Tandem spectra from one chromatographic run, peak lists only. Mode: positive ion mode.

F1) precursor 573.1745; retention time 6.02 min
mz = [89.060, 103.076, 189.044, 195.118, 239.177, 251.079, 273.912, 276.155, 288.147, 299.182, 301.909, 329.223, 363.340, 376.895, 397.899, 398.357, 418.834, 459.808, 467.827, 468.320, 475.125, 479.297, 513.760, 525.305, 526.767, 570.130, 570.382, 573.168]
intensity = [35, 26, 27, 33, 30, 26, 25, 32, 28, 30, 27, 25, 33, 39, 30, 24, 25, 32, 26, 29, 26, 24, 26, 31, 24, 24, 26, 100]

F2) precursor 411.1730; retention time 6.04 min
mz = [93.028, 222.045, 224.138, 225.153, 244.166, 259.161, 261.173, 287.185, 292.826, 297.196, 305.202, 314.214, 316.850, 330.902, 331.215, 332.196, 337.352, 349.034, 349.223, 350.994, 361.363, 383.880, 388.887, 393.156, 394.167, 394.191, 409.068, 411.173]
intensity = [6, 6, 5, 8, 10, 8, 19, 9, 6, 6, 8, 6, 6, 7, 34, 5, 5, 7, 14, 6, 7, 6, 7, 18, 5, 6, 6, 100]

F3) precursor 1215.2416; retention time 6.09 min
mz = [293.254, 294.241, 295.233, 399.167, 424.811, 446.854, 555.319, 627.190, 722.744, 741.727, 871.683, 888.499, 902.799, 943.972, 944.254, 962.014, 979.594, 1020.544, 1045.573, 1050.367, 1081.315, 1084.527, 1090.435, 1128.037, 1149.220, 1159.564, 1195.552, 1195.946]
intensity = [6, 100, 5, 7, 9, 7, 4, 5, 7, 5, 8, 4, 4, 11, 6, 9, 12, 6, 14, 6, 7, 6, 5, 11, 9, 6, 5, 6]

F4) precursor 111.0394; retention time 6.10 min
mz = [79.015, 88.022, 97.029, 111.043]
intensity = [23, 100, 29, 18]

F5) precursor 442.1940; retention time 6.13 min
mz = [103.071, 146.108, 204.124, 240.984, 245.141, 253.059, 277.008, 293.032, 363.240, 365.143, 380.187, 386.026, 393.818, 397.825, 399.030, 402.185, 404.849, 409.869, 419.176, 419.229, 420.165, 423.178, 428.171, 436.150, 437.190, 438.187, 440.373, 442.195]
intensity = [15, 14, 23, 24, 14, 14, 20, 21, 22, 21, 14, 19, 13, 14, 18, 16, 15, 15, 86, 14, 16, 41, 15, 16, 100, 44, 16, 86]

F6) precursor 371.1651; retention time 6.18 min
mz = [208.960, 213.078, 245.246, 247.085, 272.885, 283.276, 291.917, 309.274, 311.321, 323.112, 325.128, 328.166, 330.287, 338.871, 342.341, 346.232, 347.169, 352.354, 353.899, 354.335, 358.313, 365.134, 369.192, 369.245, 369.293, 369.380, 371.162]
intensity = [8, 8, 2, 8, 5, 11, 10, 5, 7, 4, 6, 6, 2, 6, 2, 3, 5, 6, 6, 6, 9, 7, 8, 7, 8, 7, 100]

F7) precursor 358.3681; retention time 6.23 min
mz = [218.885, 252.903, 254.871, 257.132, 260.918, 271.921, 274.863, 281.924, 282.315, 282.855, 294.882, 312.318, 312.888, 322.340, 328.017, 330.895, 338.863, 339.173, 340.350, 340.861, 355.222, 356.222, 356.723, 358.368]
intensity = [10, 8, 10, 11, 2, 10, 12, 12, 7, 16, 11, 11, 8, 6, 5, 12, 9, 5, 11, 9, 12, 8, 9, 100]

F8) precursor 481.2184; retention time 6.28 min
mz = [133.086, 143.098, 158.115, 178.121, 211.183, 237.268, 241.073, 241.152, 271.857, 274.882, 283.262, 293.120, 306.871, 309.269, 322.842, 368.884, 396.828, 410.832, 413.193, 421.976, 422.846, 429.330, 452.806, 456.284, 460.814, 464.877, 479.343, 481.220]
intensity = [33, 38, 28, 35, 26, 38, 23, 47, 28, 44, 20, 23, 26, 26, 26, 34, 33, 21, 33, 31, 25, 25, 42, 25, 38, 37, 27, 100]

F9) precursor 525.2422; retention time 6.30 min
mz = [89.090, 131.082, 142.092, 189.044, 208.123, 227.197, 232.930, 233.067, 243.160, 251.085, 269.180, 272.919, 287.192, 301.359, 321.129, 327.203, 359.680, 368.798, 391.213, 401.254, 439.474, 445.282, 446.290, 474.305, 488.814, 506.828, 523.378, 525.243]
intensity = [11, 11, 10, 14, 14, 19, 12, 11, 14, 10, 11, 10, 17, 11, 11, 17, 13, 20, 13, 15, 10, 31, 18, 13, 11, 11, 13, 100]

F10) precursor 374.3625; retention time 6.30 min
mz = [96.081, 189.109, 191.066, 195.023, 254.875, 255.225, 261.108, 283.262, 297.004, 298.313, 312.331, 327.778, 349.279, 353.888, 356.349, 357.237, 372.356, 372.390, 374.357]
intensity = [15, 12, 12, 11, 21, 14, 17, 14, 21, 14, 44, 8, 17, 10, 10, 6, 25, 19, 100]

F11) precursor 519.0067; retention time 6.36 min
mz = [89.059, 133.085, 166.087, 175.098, 177.112, 196.806, 207.052, 233.068, 265.164, 277.089, 283.178, 289.156, 296.181, 305.131, 322.878, 333.183, 433.947, 463.246, 481.018, 497.212, 498.488, 499.506, 500.801, 503.316, 507.493, 508.012, 511.024, 517.367]
intensity = [31, 25, 35, 17, 70, 16, 23, 28, 18, 27, 18, 18, 19, 20, 18, 20, 17, 19, 20, 19, 42, 25, 24, 23, 100, 34, 19, 40]

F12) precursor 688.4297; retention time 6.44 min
mz = [133.085, 177.113, 207.048, 221.136, 283.269, 313.882, 351.321, 389.414, 389.869, 410.836, 422.975, 434.749, 449.783, 449.814, 459.318, 506.809, 524.248, 602.720, 606.427, 645.774, 648.427, 664.354, 673.060, 676.591, 685.928, 686.426, 686.464, 688.427]
intensity = [5, 3, 6, 4, 3, 4, 3, 4, 4, 3, 5, 4, 3, 3, 3, 3, 3, 3, 6, 4, 4, 3, 4, 4, 4, 7, 8, 100]

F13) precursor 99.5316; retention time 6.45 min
mz = [79.017, 88.023, 90.021, 91.022, 91.054, 97.028, 98.030]
intensity = [19, 100, 8, 10, 10, 31, 10]

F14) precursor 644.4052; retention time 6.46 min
mz = [221.139, 223.255, 279.233, 292.922, 310.129, 331.884, 418.912, 419.803, 452.750, 465.014, 482.761, 501.343, 530.750, 532.783, 534.741, 544.328, 553.313, 559.758, 573.153, 573.734, 573.824, 586.848, 608.791, 633.419, 640.009, 641.296, 641.915, 644.403]
intensity = [8, 7, 6, 5, 7, 5, 5, 6, 5, 8, 7, 7, 7, 6, 6, 6, 6, 8, 5, 8, 6, 19, 6, 6, 6, 6, 9, 100]

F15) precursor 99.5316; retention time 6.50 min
mz = [79.017, 80.024, 80.042, 80.093, 81.028, 88.025, 91.120, 97.006, 97.028, 97.071]
intensity = [42, 4, 5, 7, 30, 100, 8, 20, 95, 7]

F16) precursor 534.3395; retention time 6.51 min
mz = [89.061, 133.088, 233.074, 243.093, 244.153, 251.078, 281.182, 283.894, 314.855, 364.848, 417.831, 431.828, 435.260, 455.252, 458.845, 495.523, 498.978, 510.286, 510.774, 511.464, 523.255, 523.843, 531.328, 531.386, 531.832, 532.328, 532.385, 534.336]
intensity = [2, 2, 2, 3, 2, 3, 2, 2, 2, 3, 2, 2, 3, 2, 3, 2, 3, 4, 3, 3, 2, 4, 13, 5, 8, 2, 4, 100]

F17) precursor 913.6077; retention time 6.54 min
mz = [89.063, 133.087, 158.086, 281.251, 289.188, 333.125, 369.879, 481.371, 496.703, 499.790, 549.447, 602.243, 628.369, 679.726, 695.672, 716.682, 717.523, 740.642, 781.520, 797.491, 806.918, 835.803, 841.652, 866.469, 874.645, 896.590, 909.655, 913.607]
intensity = [1, 1, 1, 1, 1, 1, 1, 1, 1, 1, 1, 1, 1, 1, 1, 1, 1, 1, 1, 1, 1, 1, 1, 1, 1, 1, 3, 100]

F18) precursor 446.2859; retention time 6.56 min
mz = [89.058, 89.077, 91.057, 166.089, 226.896, 235.903, 255.140, 259.090, 273.899, 310.290, 315.804, 342.772, 346.330, 351.196, 356.229, 361.400, 367.186, 388.230, 392.835, 403.007, 407.347, 419.262, 443.271, 443.387, 443.775, 444.281, 444.354, 446.286]
intensity = [9, 7, 5, 9, 5, 5, 6, 4, 5, 11, 5, 5, 5, 4, 5, 5, 4, 7, 4, 4, 6, 4, 9, 5, 13, 5, 5, 100]

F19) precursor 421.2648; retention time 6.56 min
mz = [133.085, 166.096, 183.076, 189.043, 190.019, 218.098, 223.930, 233.071, 251.082, 267.128, 277.091, 292.242, 298.175, 321.123, 329.186, 331.212, 333.716, 339.167, 377.737, 385.193, 392.040, 397.192, 400.749, 401.244, 414.269, 419.276, 419.762, 421.265]
intensity = [8, 3, 3, 5, 4, 4, 3, 6, 9, 3, 4, 3, 3, 3, 3, 3, 3, 3, 3, 3, 3, 3, 3, 3, 3, 3, 4, 100]

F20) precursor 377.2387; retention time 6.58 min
mz = [117.996, 154.995, 161.063, 189.045, 193.077, 207.051, 215.063, 225.066, 226.093, 233.069, 234.069, 249.115, 251.087, 261.184, 269.177, 277.096, 285.857, 290.899, 293.138, 308.098, 312.200, 321.119, 326.864, 355.221, 355.715, 368.223, 371.700, 377.237]
intensity = [2, 2, 2, 3, 2, 2, 2, 3, 2, 10, 2, 2, 3, 2, 2, 8, 2, 2, 2, 2, 2, 3, 2, 2, 2, 2, 2, 100]

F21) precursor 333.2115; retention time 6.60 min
mz = [123.118, 151.146, 174.072, 183.077, 189.041, 205.095, 225.069, 232.059, 233.071, 235.068, 251.080, 252.090, 259.088, 265.078, 267.169, 277.093, 281.087, 281.902, 289.178, 295.103, 308.917, 311.059, 311.196, 311.699, 321.122, 321.153, 331.207, 333.212]
intensity = [1, 1, 2, 3, 5, 3, 2, 1, 4, 1, 4, 1, 1, 1, 1, 3, 1, 1, 1, 2, 1, 2, 8, 4, 5, 2, 2, 100]

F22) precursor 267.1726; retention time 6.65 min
mz = [161.066, 183.080, 185.038, 185.072, 186.920, 189.049, 190.047, 190.947, 194.902, 201.047, 205.032, 207.053, 208.061, 225.068, 226.073, 231.058, 233.071, 234.073, 234.244, 245.158, 248.946, 249.108, 250.936, 251.078, 267.172]
intensity = [15, 8, 2, 1, 2, 3, 2, 1, 2, 2, 2, 8, 2, 1, 3, 2, 9, 2, 2, 4, 2, 1, 3, 7, 100]

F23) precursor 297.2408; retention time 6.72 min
mz = [195.133, 234.899, 239.237, 245.064, 248.951, 252.915, 253.250, 260.135, 269.146, 270.923, 278.911, 289.902, 297.238]
intensity = [3, 18, 10, 9, 10, 5, 9, 4, 7, 8, 18, 4, 100]

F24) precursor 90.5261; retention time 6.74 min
mz = [81.608, 88.023]
intensity = [6, 100]

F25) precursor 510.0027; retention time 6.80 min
mz = [168.059, 209.119, 233.080, 234.924, 250.910, 258.254, 280.252, 284.139, 291.229, 312.204, 316.325, 320.951, 321.940, 344.359, 374.896, 395.905, 409.758, 445.367, 451.495, 452.516, 453.825, 460.843, 480.488, 498.485, 501.015, 506.819, 507.498, 508.003]
intensity = [17, 16, 16, 19, 19, 14, 23, 21, 15, 13, 20, 14, 15, 15, 29, 15, 19, 18, 14, 19, 25, 12, 14, 28, 16, 16, 100, 34]

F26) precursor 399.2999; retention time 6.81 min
mz = [199.152, 217.103, 227.044, 233.072, 252.946, 257.136, 263.879, 279.214, 283.123, 284.894, 291.913, 294.318, 311.995, 312.976, 317.838, 326.350, 328.031, 331.389, 339.264, 339.303, 340.269, 340.356, 344.360, 355.015, 368.988, 379.322, 389.854, 399.301]
intensity = [12, 8, 3, 9, 9, 12, 22, 6, 8, 14, 16, 14, 5, 4, 5, 10, 23, 18, 100, 12, 34, 94, 10, 14, 12, 9, 5, 55]

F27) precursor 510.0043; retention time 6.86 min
mz = [117.094, 168.138, 212.917, 253.157, 277.096, 311.296, 319.939, 327.191, 348.905, 365.868, 425.221, 431.910, 434.776, 435.692, 445.809, 446.839, 448.896, 467.797, 474.815, 480.813, 480.854, 490.292, 498.499, 501.463, 507.324, 507.493, 507.998, 508.201]
intensity = [31, 30, 27, 19, 50, 44, 26, 22, 24, 28, 26, 30, 24, 21, 28, 24, 25, 27, 27, 31, 18, 31, 67, 33, 22, 100, 28, 25]

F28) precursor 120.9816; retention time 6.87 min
mz = [84.960, 102.970, 102.998, 120.981]
intensity = [100, 21, 4, 39]

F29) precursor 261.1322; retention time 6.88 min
mz = [238.945, 243.106, 250.930, 251.238, 261.132]
intensity = [10, 10, 8, 2, 100]

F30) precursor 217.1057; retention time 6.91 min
mz = [84.953, 91.109, 164.923, 179.133, 206.124, 217.107]
intensity = [4, 3, 13, 6, 13, 100]

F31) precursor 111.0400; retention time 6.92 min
mz = [79.017, 82.022, 87.975, 88.024, 97.029, 100.032, 111.039]
intensity = [36, 7, 9, 100, 33, 16, 14]

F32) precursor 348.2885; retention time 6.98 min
mz = [113.921, 152.082, 201.029, 225.169, 233.067, 267.067, 268.840, 269.144, 285.186, 288.184, 289.096, 290.898, 303.185, 307.180, 309.180, 313.338, 320.892, 321.895, 327.024, 329.883, 330.383, 332.841, 343.160, 343.178, 348.283]
intensity = [4, 15, 15, 5, 22, 3, 5, 5, 5, 15, 13, 14, 21, 10, 14, 16, 7, 7, 15, 30, 16, 8, 13, 10, 100]

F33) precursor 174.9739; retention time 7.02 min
mz = [150.103, 156.962, 164.825, 174.973]
intensity = [16, 12, 4, 100]

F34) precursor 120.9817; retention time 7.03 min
mz = [84.961, 102.973, 120.980]
intensity = [100, 43, 77]

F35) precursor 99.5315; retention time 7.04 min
mz = [79.019, 88.024, 97.010, 97.029]
intensity = [34, 100, 16, 64]

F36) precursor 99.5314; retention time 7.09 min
mz = [79.019, 88.023, 89.025, 97.028]
intensity = [11, 100, 15, 83]

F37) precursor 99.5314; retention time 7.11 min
mz = [79.017, 88.005, 88.023, 91.027, 97.027]
intensity = [21, 26, 100, 21, 90]

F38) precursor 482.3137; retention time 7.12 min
mz = [89.064, 127.148, 154.042, 177.111, 183.117, 233.063, 271.921, 283.180, 301.910, 305.091, 310.910, 313.111, 321.124, 336.416, 360.361, 373.714, 383.266, 385.244, 418.309, 434.739, 438.001, 445.207, 460.803, 463.288, 475.874, 479.306, 480.808, 482.316]
intensity = [3, 3, 3, 6, 3, 3, 3, 3, 3, 3, 3, 3, 3, 3, 3, 4, 3, 3, 3, 3, 2, 3, 3, 2, 3, 11, 3, 100]

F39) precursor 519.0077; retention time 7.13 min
mz = [133.088, 165.056, 166.021, 233.070, 237.931, 255.233, 260.934, 262.139, 283.175, 305.214, 320.882, 402.951, 409.936, 413.940, 432.790, 439.802, 447.268, 454.932, 468.929, 474.797, 476.726, 498.490, 498.997, 507.518, 507.991, 516.352, 516.422, 517.372]
intensity = [60, 37, 40, 39, 31, 31, 49, 39, 30, 55, 36, 35, 26, 34, 33, 35, 34, 34, 55, 37, 44, 32, 39, 76, 91, 43, 26, 100]

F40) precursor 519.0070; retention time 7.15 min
mz = [87.052, 110.105, 114.136, 207.052, 209.114, 267.133, 298.919, 311.297, 319.930, 332.253, 404.491, 410.223, 431.818, 451.983, 479.360, 482.823, 494.811, 497.334, 498.494, 498.696, 507.498, 509.998, 510.521, 511.099, 516.286, 516.991, 517.362, 517.397]
intensity = [32, 29, 23, 23, 30, 21, 29, 24, 26, 27, 25, 30, 28, 52, 24, 32, 26, 30, 66, 23, 100, 27, 21, 24, 24, 21, 29, 34]

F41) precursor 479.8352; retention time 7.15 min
mz = [183.042, 221.069, 221.143, 251.090, 254.139, 285.277, 290.162, 290.262, 296.208, 305.167, 335.194, 359.293, 361.194, 362.387, 371.235, 375.195, 376.233, 377.217, 427.282, 435.475, 455.218, 459.214, 461.357, 471.334, 471.832, 471.946, 475.695, 478.271]
intensity = [64, 64, 67, 100, 48, 39, 61, 48, 82, 37, 64, 48, 52, 48, 45, 75, 41, 90, 36, 98, 46, 39, 59, 99, 63, 63, 41, 55]

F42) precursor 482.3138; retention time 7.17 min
mz = [165.058, 189.165, 207.058, 219.210, 220.902, 223.104, 245.058, 294.902, 299.164, 313.205, 317.239, 326.708, 327.787, 339.808, 376.204, 406.762, 425.221, 436.849, 439.003, 439.232, 458.285, 462.335, 464.884, 479.300, 479.809, 482.315]
intensity = [17, 18, 23, 17, 28, 22, 16, 15, 16, 19, 20, 19, 4, 21, 8, 11, 18, 23, 16, 14, 27, 4, 8, 22, 20, 100]

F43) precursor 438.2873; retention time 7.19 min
mz = [190.980, 203.955, 244.914, 245.227, 255.229, 265.864, 272.925, 283.073, 287.113, 313.200, 325.166, 339.228, 342.398, 353.266, 376.318, 395.370, 406.993, 408.317, 408.991, 410.871, 422.811, 435.274, 435.784, 438.287]
intensity = [6, 9, 14, 5, 16, 13, 6, 12, 8, 5, 12, 7, 11, 8, 9, 7, 8, 8, 7, 6, 6, 11, 38, 100]

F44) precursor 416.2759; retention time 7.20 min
mz = [254.878, 275.155, 284.168, 289.214, 295.198, 296.197, 297.900, 313.200, 313.283, 331.224, 332.220, 333.225, 349.223, 360.181, 369.229, 370.875, 373.896, 378.884, 387.246, 389.876, 391.361, 397.294, 399.118, 400.875, 413.272, 413.770, 414.270, 416.270]
intensity = [21, 10, 11, 7, 11, 9, 11, 31, 7, 24, 12, 7, 11, 18, 9, 22, 9, 10, 29, 8, 10, 10, 7, 9, 16, 27, 12, 100]

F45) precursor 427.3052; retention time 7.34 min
mz = [182.068, 214.985, 309.275, 328.226, 336.858, 340.871, 360.843, 367.259, 380.849, 382.160, 389.971, 399.853, 404.900, 408.189, 425.286, 427.308]
intensity = [24, 12, 31, 6, 15, 19, 11, 9, 13, 3, 13, 13, 17, 9, 21, 100]

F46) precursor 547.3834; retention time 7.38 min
mz = [89.054, 133.085, 189.084, 199.093, 214.914, 255.914, 257.096, 269.135, 311.284, 314.844, 367.284, 383.265, 428.283, 430.778, 455.247, 455.334, 473.332, 474.344, 498.783, 515.354, 516.360, 524.996, 527.381, 529.795, 536.999, 539.308, 545.401, 547.377]
intensity = [8, 5, 5, 6, 4, 8, 4, 5, 5, 7, 4, 5, 4, 6, 5, 4, 8, 18, 4, 100, 22, 5, 5, 5, 5, 4, 31, 90]

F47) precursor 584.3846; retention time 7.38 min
mz = [117.091, 118.092, 282.987, 283.183, 290.165, 311.270, 326.279, 382.373, 393.202, 394.330, 409.314, 418.773, 420.342, 437.322, 450.385, 452.740, 478.764, 530.753, 539.299, 541.336, 544.301, 554.329, 566.783, 578.334, 581.372, 581.880, 582.359, 584.376]
intensity = [16, 10, 11, 12, 8, 21, 9, 21, 8, 15, 9, 17, 14, 11, 11, 16, 15, 28, 17, 16, 9, 9, 11, 11, 26, 10, 13, 100]

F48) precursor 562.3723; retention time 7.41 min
mz = [139.144, 229.080, 261.183, 277.092, 296.139, 308.226, 310.218, 385.169, 429.337, 448.848, 460.832, 491.879, 497.348, 507.035, 509.391, 512.793, 519.820, 539.310, 541.675, 544.756, 546.766, 551.301, 559.319, 559.369, 559.417, 560.358, 560.420, 562.367]
intensity = [20, 9, 21, 13, 14, 16, 19, 15, 17, 12, 14, 13, 11, 15, 10, 26, 14, 12, 13, 12, 14, 10, 10, 20, 89, 22, 47, 100]

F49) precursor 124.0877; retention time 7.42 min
mz = [123.090, 124.087]
intensity = [4, 100]

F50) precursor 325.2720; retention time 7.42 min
mz = [121.105, 193.002, 198.028, 209.880, 253.100, 261.876, 267.271, 308.909, 317.303, 325.271]
intensity = [16, 12, 4, 14, 18, 15, 19, 14, 4, 100]

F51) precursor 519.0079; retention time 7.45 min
mz = [133.085, 227.925, 245.947, 249.089, 250.918, 261.170, 343.343, 384.359, 395.898, 409.800, 420.831, 450.745, 451.483, 452.833, 472.852, 480.301, 485.351, 489.486, 498.499, 507.492, 507.530, 508.690, 515.831, 516.360, 516.395, 517.009, 517.376, 517.404]
intensity = [35, 58, 32, 39, 50, 41, 37, 36, 40, 43, 23, 24, 28, 36, 29, 40, 35, 28, 54, 72, 33, 46, 45, 42, 66, 32, 77, 100]

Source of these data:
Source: Homo sapiens
Mass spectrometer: maXis
Method: C18 reverse phase, ESI positive, maXis
Extract: ethanol-water 1:1
Clinical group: healthy
Material: facial skin swab
Dataset: Shiseido skin samples
Repository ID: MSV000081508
